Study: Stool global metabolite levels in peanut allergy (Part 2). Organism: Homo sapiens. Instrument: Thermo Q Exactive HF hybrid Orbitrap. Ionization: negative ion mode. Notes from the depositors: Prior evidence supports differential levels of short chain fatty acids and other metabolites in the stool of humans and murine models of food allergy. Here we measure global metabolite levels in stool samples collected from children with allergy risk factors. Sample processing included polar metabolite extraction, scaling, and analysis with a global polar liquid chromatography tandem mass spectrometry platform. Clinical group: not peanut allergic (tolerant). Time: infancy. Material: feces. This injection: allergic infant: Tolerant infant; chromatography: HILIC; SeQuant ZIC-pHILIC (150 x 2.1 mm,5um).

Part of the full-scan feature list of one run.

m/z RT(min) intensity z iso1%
88.8243 7.16 2.2e5 - -
251.1035 7.16 2.1e5 - -
204.1065 7.16 1.0e5 - -
301.1403 7.16 1.0e5 - -
133.0498 7.16 9.5e4 - -
331.1622 7.16 9.3e4 - -
259.0822 7.16 7.2e4 - -
177.0763 7.16 6.6e4 - -
235.1700 7.16 6.2e4 - -
214.0716 7.16 5.4e4 - -
233.1544 7.16 5.3e4 - -
199.1694 7.16 5.2e4 - -
117.0775 7.16 5.1e4 - -
245.1334 7.16 4.7e4 - -
149.0449 7.16 4.5e4 - -
87.0078 7.18 2.6e5 - -
229.0713 7.18 1.4e5 - -
116.0708 7.18 1.1e5 - -
204.0871 7.18 8.8e4 - -
123.9013 7.18 8.1e4 - -
80.0107 7.18 7.1e4 - -
305.0876 7.18 6.3e4 - -
245.0664 7.18 6.2e4 - -
157.0122 7.18 5.8e4 - -
86.3640 7.18 5.5e4 - -
76.9689 7.18 5.4e4 - -
74.9927 7.18 4.9e4 - -
215.0557 7.20 1.4e5 - -
96.9688 7.20 1.1e5 - -
103.9979 7.20 6.9e4 - -
174.9855 7.20 6.7e4 - -
96.9764 7.20 6.4e4 - -
199.0371 7.20 5.1e4 - -
166.0504 7.20 4.9e4 - -
91.0541 7.23 1.3e5 - -
188.0608 7.23 1.1e5 - -
235.0818 7.23 7.9e4 - -
209.0485 7.23 5.9e4 - -
212.0559 7.23 5.6e4 - -
117.0316 7.23 5.2e4 - -
